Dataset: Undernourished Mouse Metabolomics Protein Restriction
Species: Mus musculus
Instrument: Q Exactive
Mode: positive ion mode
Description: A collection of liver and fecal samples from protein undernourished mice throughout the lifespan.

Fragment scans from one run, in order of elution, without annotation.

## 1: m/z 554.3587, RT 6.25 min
67.0553/4%
69.0710/6%
81.0711/5%
95.0870/9%
109.1028/4%
123.0822/9%
126.0239/40%
135.0819/5%
151.0776/100%
175.1146/9%
177.0935/4%
189.1302/8%
191.1094/21%
205.1254/6%
411.3324/4%
429.3406/10%
536.3448/4%
554.3549/11%

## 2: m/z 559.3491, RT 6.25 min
60.0819/10%
67.0554/9%
69.0709/8%
81.0711/15%
83.0866/3%
84.0457/8%
84.0820/4%
85.0297/83%
95.0870/14%
109.1029/7%
122.0292/3%
123.1187/4%
130.0521/9%
130.0883/4%
144.1038/5%
235.2085/3%
337.2416/9%
559.3492/100%

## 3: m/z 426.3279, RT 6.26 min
81.0710/9%
93.0713/8%
95.0869/11%
105.0715/13%
107.0871/15%
109.1029/6%
119.0874/13%
121.1029/7%
133.1032/11%
145.1033/14%
147.1190/12%
159.1192/14%
161.1349/8%
185.1356/6%
199.1510/7%
213.1669/11%
355.2679/100%
373.2787/93%

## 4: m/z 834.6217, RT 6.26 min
81.0711/9%
93.0712/8%
95.0872/8%
105.0715/10%
107.0871/12%
119.0873/10%
133.1031/11%
145.1033/15%
147.1191/12%
159.1191/13%
161.1348/8%
199.1506/9%
213.1668/10%
337.2573/11%
355.2678/93%
373.2787/100%
391.2883/12%
426.3269/23%

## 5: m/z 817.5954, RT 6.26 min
81.0710/13%
93.0711/10%
95.0869/13%
105.0715/13%
107.0870/17%
119.0872/14%
121.1032/9%
133.1030/15%
135.1185/9%
145.1035/13%
147.1190/14%
159.1192/17%
161.1353/8%
199.1510/7%
213.1668/9%
337.2561/7%
355.2679/100%
373.2785/98%

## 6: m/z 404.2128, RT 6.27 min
69.0346/13%
83.0503/5%
85.0298/4%
93.0713/18%
105.0715/100%
111.0458/4%
121.0666/41%
129.0566/5%
147.0673/5%
267.1263/4%
387.1856/3%

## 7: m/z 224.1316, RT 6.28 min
58.0662/15%
60.0819/8%
79.0554/23%
91.0556/19%
93.0713/70%
95.0506/5%
103.0558/3%
105.0462/3%
113.9653/7%
119.0510/10%
121.0666/24%
141.9607/5%
155.9765/4%
159.9716/6%
165.0571/44%
200.9757/5%
224.1313/100%

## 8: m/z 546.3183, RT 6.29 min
81.0709/8%
93.0715/5%
95.0872/9%
97.1028/7%
105.0719/6%
107.0873/8%
109.1031/6%
119.0873/7%
133.1034/7%
145.1039/11%
147.1197/7%
157.1039/6%
159.1196/11%
269.1942/5%
395.2998/39%
413.3108/100%
448.3500/8%
466.3595/54%

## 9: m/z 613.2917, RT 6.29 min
105.0714/9%
107.0872/9%
126.0238/71%
157.1036/11%
159.1192/12%
185.1352/10%
199.1509/14%
208.0667/14%
209.1356/22%
213.1665/11%
227.1462/15%
227.1818/9%
319.2465/20%
337.2571/34%
462.2736/100%
480.2845/56%
498.2952/42%
516.3058/18%

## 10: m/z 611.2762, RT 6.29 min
126.0238/79%
157.1037/15%
183.1198/13%
185.1351/9%
199.1508/9%
208.0668/28%
209.1351/13%
227.1464/12%
235.1515/12%
253.1630/11%
317.2305/19%
335.2413/55%
353.2526/11%
460.2579/42%
478.2690/100%
496.2793/26%
514.2903/69%
531.3168/20%

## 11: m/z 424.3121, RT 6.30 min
81.0710/10%
93.0712/10%
95.0869/14%
105.0716/11%
107.0867/11%
119.0871/15%
133.1031/11%
145.1033/14%
147.1190/9%
157.1035/9%
159.1195/8%
211.1515/8%
335.2414/20%
353.2524/68%
371.2626/100%
389.2741/40%
407.2840/8%
424.3117/10%

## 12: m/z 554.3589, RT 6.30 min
69.0710/6%
81.0711/5%
95.0870/11%
123.0822/12%
126.0239/41%
135.0825/4%
151.0777/100%
175.1144/9%
177.0934/4%
189.1302/8%
191.1096/21%
205.1252/6%
404.2891/6%
411.3304/4%
416.2875/5%
429.3416/10%
536.3497/5%
554.3569/11%

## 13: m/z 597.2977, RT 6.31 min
81.0710/10%
95.0870/8%
107.0871/10%
109.1029/7%
119.0874/8%
121.1031/7%
126.0239/46%
133.1030/8%
135.1187/7%
159.1193/8%
161.1351/8%
180.1046/11%
201.1666/13%
208.0672/7%
215.1828/8%
339.2732/8%
464.2896/100%
482.3007/18%

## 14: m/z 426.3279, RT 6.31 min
81.0711/9%
93.0714/7%
95.0870/8%
105.0714/12%
107.0871/15%
119.0873/13%
121.1030/6%
131.0874/7%
133.1031/10%
145.1033/12%
147.1190/12%
159.1193/14%
161.1349/9%
199.1510/6%
213.1667/8%
337.2573/7%
355.2679/100%
373.2787/87%

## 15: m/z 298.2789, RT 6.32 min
55.0553/14%
56.0506/17%
58.0298/3%
67.0553/12%
69.0710/11%
79.0553/5%
81.0711/10%
82.0662/8%
83.0866/6%
91.0554/3%
93.0714/8%
95.0870/11%
109.1031/5%
121.1027/3%
134.0707/3%
250.2563/7%
262.2572/7%
280.2674/100%

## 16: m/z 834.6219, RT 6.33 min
105.0714/11%
107.0872/13%
119.0872/10%
126.0238/8%
133.1032/10%
145.1031/9%
147.1186/10%
159.1193/12%
161.1347/8%
185.1351/8%
199.1514/7%
213.1673/13%
337.2585/9%
355.2679/88%
373.2787/100%
391.2878/9%
426.3264/23%
462.2728/16%

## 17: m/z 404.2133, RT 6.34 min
69.0346/14%
83.0505/4%
85.0298/5%
91.0555/3%
93.0713/18%
105.0715/100%
111.0456/4%
121.0666/39%
129.0567/4%
147.0676/5%
267.1270/4%
387.1853/3%

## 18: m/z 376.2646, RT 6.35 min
57.0710/33%
81.0711/3%
93.0711/3%
95.0868/2%
109.1027/2%
119.0876/2%
125.0731/4%
126.0566/3%
208.1476/2%
209.1310/9%
218.1320/4%
275.1799/6%
292.2064/7%
293.1907/6%
302.1912/13%
357.2836/4%
358.2874/5%
376.2644/100%

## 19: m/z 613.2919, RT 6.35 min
81.0711/9%
105.0716/9%
107.0870/9%
126.0238/67%
145.1032/10%
157.1036/11%
159.1194/12%
199.1510/14%
208.0669/14%
209.1355/20%
213.1666/11%
227.1464/13%
319.2464/19%
337.2573/35%
462.2737/100%
480.2845/58%
498.2956/43%
516.3062/21%

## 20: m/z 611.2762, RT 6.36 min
126.0238/83%
157.1038/13%
183.1196/12%
199.1509/11%
208.0669/19%
209.1355/14%
225.1667/10%
227.1466/17%
235.1515/13%
253.1624/15%
317.2309/18%
335.2415/67%
353.2527/16%
460.2584/40%
478.2691/100%
496.2794/25%
514.2905/62%
531.3174/21%

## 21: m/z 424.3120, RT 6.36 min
81.0710/10%
93.0714/12%
95.0869/14%
105.0717/13%
107.0872/13%
119.0872/9%
133.1031/10%
143.0878/10%
145.1034/11%
149.0984/11%
157.1033/10%
159.1192/11%
199.1514/9%
335.2417/18%
353.2522/68%
371.2633/100%
389.2737/39%
406.2726/8%

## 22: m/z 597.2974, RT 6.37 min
81.0712/8%
93.0712/7%
95.0868/9%
105.0715/6%
107.0873/6%
119.0873/8%
121.1030/7%
126.0238/38%
135.1187/6%
147.1189/7%
149.1349/7%
161.1347/6%
201.1665/11%
208.0667/7%
215.1824/10%
339.2733/11%
464.2895/100%
482.3002/19%

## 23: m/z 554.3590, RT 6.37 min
67.0553/4%
69.0710/6%
81.0712/7%
95.0870/11%
123.0821/10%
126.0239/40%
151.0777/100%
175.1143/9%
177.0936/4%
189.1303/7%
191.1096/22%
205.1258/5%
404.2879/5%
411.3307/4%
416.2878/5%
429.3407/8%
536.3511/5%
554.3557/13%

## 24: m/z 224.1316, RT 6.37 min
56.9433/3%
58.0663/15%
60.0819/8%
72.9382/4%
79.0554/24%
91.0556/17%
93.0713/73%
95.0504/4%
105.0461/4%
113.9654/12%
119.0509/9%
121.0667/23%
141.9607/4%
155.9773/4%
159.9717/8%
165.0571/38%
200.9756/4%
224.1315/100%

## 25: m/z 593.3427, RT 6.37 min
120.0826/4%
124.0776/23%
126.0234/3%
136.0775/4%
138.0936/7%
164.0731/7%
180.1046/100%
303.1748/58%
343.1699/7%
344.1765/9%
468.2580/8%
593.3372/5%

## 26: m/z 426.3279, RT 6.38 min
81.0710/11%
93.0713/8%
95.0869/8%
105.0714/12%
107.0871/16%
119.0873/12%
131.0874/7%
133.1031/10%
145.1034/12%
147.1190/12%
159.1193/13%
161.1350/7%
185.1350/7%
199.1509/8%
213.1666/11%
247.1726/7%
355.2679/100%
373.2787/97%

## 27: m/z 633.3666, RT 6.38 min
58.0662/5%
60.0819/14%
67.0554/13%
79.0555/13%
81.0712/9%
84.0820/10%
85.0297/75%
91.0556/13%
93.0712/9%
105.0714/8%
117.0716/6%
122.0290/5%
130.0881/9%
131.0877/6%
144.1042/10%
145.1033/4%
411.2572/4%
633.3659/100%

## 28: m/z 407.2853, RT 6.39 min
81.0711/23%
93.0713/23%
95.0869/22%
105.0717/23%
107.0874/23%
119.0873/25%
145.1035/20%
147.1190/18%
157.1034/25%
159.1194/17%
183.1198/17%
185.1352/19%
197.1349/17%
199.1511/19%
213.1673/29%
353.2520/100%
371.2629/90%
389.2730/37%

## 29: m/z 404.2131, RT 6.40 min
69.0346/14%
83.0503/6%
85.0297/5%
93.0713/20%
105.0715/100%
111.0457/3%
121.0667/38%
129.0569/4%
147.0675/5%
267.1265/5%
387.1860/4%

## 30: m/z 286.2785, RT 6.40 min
55.0553/13%
56.0506/15%
57.0710/7%
67.0553/11%
69.0709/11%
71.0865/3%
79.0553/5%
81.0711/9%
82.0665/5%
83.0868/7%
93.0713/5%
95.0871/7%
97.1027/3%
109.1029/3%
238.2562/11%
250.2565/9%
268.2672/100%

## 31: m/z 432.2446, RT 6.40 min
69.0346/7%
79.0554/4%
83.0505/4%
85.0296/3%
93.0714/11%
105.0715/100%
107.0871/5%
119.0873/21%
121.0665/28%
129.0568/4%
133.0669/9%
134.0702/4%
135.0823/5%
147.0670/4%
267.1271/5%
387.1847/6%

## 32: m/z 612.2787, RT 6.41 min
126.0238/100%
157.1035/13%
208.0669/21%
209.1354/14%
335.2414/29%
336.2458/32%
460.2589/23%
461.2609/26%
462.2735/28%
478.2693/49%
479.2725/64%
480.2858/17%
496.2794/11%
497.2818/17%
498.2944/13%
514.2902/31%
515.2933/42%
532.3212/14%

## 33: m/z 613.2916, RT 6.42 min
105.0715/10%
107.0872/9%
126.0239/68%
145.1033/9%
157.1036/10%
159.1192/11%
171.1197/8%
199.1513/13%
208.0668/11%
209.1355/21%
213.1668/12%
227.1466/16%
319.2464/19%
337.2571/32%
462.2739/100%
480.2848/57%
498.2952/45%
516.3058/20%

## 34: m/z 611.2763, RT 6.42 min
126.0239/74%
157.1034/12%
169.1038/10%
183.1199/11%
199.1516/10%
208.0667/25%
209.1356/11%
227.1466/15%
235.1512/10%
253.1622/13%
317.2313/19%
335.2415/58%
353.2527/13%
460.2579/45%
478.2693/100%
496.2801/26%
514.2911/64%
531.3175/21%

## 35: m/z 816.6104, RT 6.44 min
81.0711/9%
93.0712/9%
95.0869/11%
105.0716/9%
107.0871/12%
119.0872/9%
133.1031/11%
145.1033/30%
147.1190/11%
159.1194/10%
199.1513/9%
213.1668/11%
309.2621/31%
337.2573/12%
355.2681/72%
373.2787/100%
391.2894/77%
426.3273/22%

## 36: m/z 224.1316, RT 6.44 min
58.0662/16%
60.0818/7%
79.0554/18%
91.0555/14%
93.0713/62%
95.0504/5%
105.0459/3%
113.9653/9%
119.0509/7%
121.0667/19%
141.9608/4%
155.9773/4%
156.9856/3%
159.9715/4%
165.0571/37%
177.9586/3%
200.9753/4%
224.1313/100%

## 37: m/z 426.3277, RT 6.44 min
81.0711/11%
93.0711/9%
95.0869/13%
105.0714/13%
107.0872/17%
109.1029/8%
119.0873/17%
121.1031/8%
133.1032/12%
145.1034/14%
147.1190/13%
159.1193/14%
161.1350/10%
199.1508/8%
213.1666/12%
245.1569/8%
355.2679/100%
373.2787/91%

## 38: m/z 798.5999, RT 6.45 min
81.0711/6%
95.0870/6%
107.0870/7%
109.1029/6%
119.0872/5%
145.1033/28%
147.1190/7%
149.1347/10%
159.1193/5%
199.1510/8%
201.1667/6%
213.1668/6%
215.1824/6%
309.2620/47%
337.2577/11%
355.2679/34%
373.2787/38%
391.2895/100%

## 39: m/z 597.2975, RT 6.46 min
81.0711/7%
93.0712/6%
95.0870/7%
107.0873/7%
109.1031/6%
121.1029/6%
126.0238/44%
133.1032/8%
135.1186/7%
147.1192/6%
175.1507/8%
201.1667/12%
208.0663/10%
215.1823/6%
321.2626/8%
339.2724/7%
464.2892/100%
482.3007/14%

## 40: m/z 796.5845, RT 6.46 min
119.0874/11%
133.1033/10%
145.1034/36%
147.1190/44%
159.1193/9%
161.1345/10%
199.1510/14%
213.1668/13%
307.2462/10%
309.2621/34%
325.2572/61%
353.2519/18%
355.2682/21%
371.2630/79%
373.2783/23%
389.2737/100%
391.2894/51%
406.3011/29%

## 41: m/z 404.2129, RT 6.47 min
69.0346/15%
83.0505/6%
85.0298/3%
91.0556/3%
93.0714/18%
105.0715/100%
111.0458/5%
121.0667/39%
129.0566/5%
147.0673/5%
267.1269/5%
387.1860/4%

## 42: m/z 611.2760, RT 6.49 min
126.0239/86%
157.1035/17%
169.1042/9%
183.1199/11%
199.1508/10%
208.0673/18%
209.1356/12%
227.1463/16%
235.1515/14%
253.1627/13%
317.2304/18%
335.2418/60%
353.2518/11%
460.2576/40%
478.2694/100%
496.2802/29%
514.2911/62%
531.3176/22%

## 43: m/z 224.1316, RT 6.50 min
56.9433/4%
58.0662/14%
60.0818/9%
79.0554/22%
91.0556/19%
93.0713/76%
95.0504/6%
105.0462/5%
113.9654/12%
119.0509/7%
121.0667/24%
131.9763/4%
141.9609/6%
155.9771/6%
159.9713/9%
165.0572/37%
200.9755/6%
224.1314/100%

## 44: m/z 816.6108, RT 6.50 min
81.0711/9%
95.0869/12%
105.0714/10%
107.0869/15%
119.0873/9%
121.1032/9%
133.1032/11%
145.1032/23%
147.1189/12%
159.1190/14%
199.1504/10%
213.1672/10%
309.2617/33%
337.2568/14%
355.2679/85%
373.2784/100%
391.2893/53%
426.3269/31%

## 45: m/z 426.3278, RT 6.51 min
81.0710/9%
93.0712/8%
95.0869/9%
105.0715/12%
107.0872/15%
109.1028/7%
119.0873/14%
121.1027/8%
133.1031/12%
145.1034/12%
147.1190/14%
159.1192/11%
161.1349/9%
199.1512/7%
213.1670/10%
245.1579/6%
355.2681/98%
373.2787/100%

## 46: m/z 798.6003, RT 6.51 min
81.0712/6%
95.0869/5%
107.0870/6%
119.0874/5%
145.1033/28%
147.1190/7%
149.1351/9%
159.1194/6%
199.1508/7%
201.1671/6%
213.1669/6%
215.1827/7%
309.2620/49%
319.2471/5%
337.2566/12%
355.2683/33%
373.2791/42%
391.2896/100%

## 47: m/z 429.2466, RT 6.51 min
81.0712/7%
119.0873/6%
133.0670/8%
149.0982/12%
150.1018/10%
151.0780/5%
165.0938/19%
166.0975/8%
189.1301/6%
190.1326/6%
207.2175/5%
239.2665/5%
279.1237/5%
357.2741/12%
375.2836/8%
429.2462/100%

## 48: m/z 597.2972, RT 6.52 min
81.0711/9%
95.0868/8%
105.0715/6%
107.0872/10%
109.1028/7%
121.1031/9%
126.0239/42%
133.1031/10%
147.1189/7%
161.1349/7%
180.1044/8%
201.1666/15%
208.0670/7%
215.1827/8%
321.2623/8%
339.2722/6%
464.2897/100%
482.3024/15%

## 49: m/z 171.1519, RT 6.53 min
55.0553/25%
72.0455/99%
83.0868/27%
89.0470/3%
89.0722/95%
100.1134/10%
124.0376/3%
171.1517/100%

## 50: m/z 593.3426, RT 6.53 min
120.0824/4%
124.0775/20%
136.0778/5%
138.0935/5%
164.0729/5%
180.1045/100%
303.1744/53%
343.1688/9%
344.1769/7%
468.2552/6%
593.3397/4%

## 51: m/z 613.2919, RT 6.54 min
81.0711/11%
105.0715/9%
126.0239/64%
145.1033/9%
157.1036/11%
159.1192/11%
185.1353/9%
199.1510/11%
208.0667/12%
209.1356/21%
213.1668/12%
227.1468/14%
319.2466/17%
337.2573/35%
462.2738/100%
480.2846/55%
498.2955/46%
516.3063/18%

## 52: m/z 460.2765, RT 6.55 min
69.0346/6%
91.0556/3%
107.0871/15%
119.0873/100%
135.0825/22%
281.1426/3%
415.2171/7%

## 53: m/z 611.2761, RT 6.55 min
126.0239/78%
157.1034/11%
183.1203/8%
197.1361/9%
199.1512/11%
208.0668/21%
209.1352/13%
227.1464/17%
235.1514/14%
253.1624/9%
317.2315/19%
335.2416/58%
353.2534/14%
460.2579/44%
478.2693/100%
496.2805/30%
514.2908/68%
531.3164/20%

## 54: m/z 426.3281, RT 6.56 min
81.0711/9%
93.0713/8%
95.0869/8%
105.0714/11%
107.0871/14%
119.0873/13%
121.1029/7%
131.0875/7%
133.1031/12%
145.1033/14%
147.1189/13%
159.1190/13%
161.1350/9%
199.1508/7%
213.1666/13%
337.2573/7%
355.2679/100%
373.2786/93%

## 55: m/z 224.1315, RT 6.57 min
58.0662/13%
60.0818/9%
79.0554/21%
91.0555/18%
93.0712/69%
95.0505/5%
97.9702/4%
105.0461/6%
113.9654/18%
119.0511/8%
121.0666/25%
131.9761/4%
141.9605/6%
155.9769/5%
159.9713/10%
165.0571/38%
200.9753/6%
224.1313/100%

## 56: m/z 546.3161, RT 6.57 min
55.0552/5%
81.0711/5%
86.0977/22%
91.0555/6%
97.1027/4%
105.0714/6%
107.0874/14%
109.1027/5%
119.0873/100%
132.1040/9%
133.1031/7%
135.0824/18%
145.1036/4%
159.1191/5%
395.2985/13%
413.3104/49%
415.2176/7%
466.3585/17%

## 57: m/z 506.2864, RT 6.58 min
79.0553/10%
81.0710/13%
93.0712/10%
95.0868/13%
105.0714/14%
107.0871/11%
119.0876/14%
121.1029/10%
133.1029/12%
145.1030/13%
147.1191/10%
159.1195/12%
199.1508/7%
213.1667/8%
337.2574/8%
355.2677/100%
355.3095/8%
373.2787/85%

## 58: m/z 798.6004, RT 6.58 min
81.0711/5%
93.0712/6%
95.0869/7%
105.0714/5%
121.1032/5%
145.1033/24%
147.1191/7%
149.1348/12%
159.1190/7%
199.1513/9%
201.1671/5%
213.1667/5%
215.1823/6%
309.2620/43%
337.2565/12%
355.2681/38%
373.2786/42%
391.2895/100%

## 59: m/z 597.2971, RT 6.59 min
81.0710/9%
95.0870/9%
105.0712/5%
107.0871/8%
109.1027/5%
119.0872/7%
126.0238/39%
133.1030/7%
147.1189/8%
149.1344/5%
161.1348/6%
180.1046/5%
201.1664/13%
208.0664/9%
215.1829/6%
339.2739/7%
464.2894/100%
482.2979/17%

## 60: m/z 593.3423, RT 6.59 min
121.0903/3%
124.0776/23%
136.0777/6%
138.0936/6%
164.0726/5%
180.1045/100%
303.1747/52%
343.1714/7%
344.1753/6%
468.2551/8%
593.3369/4%
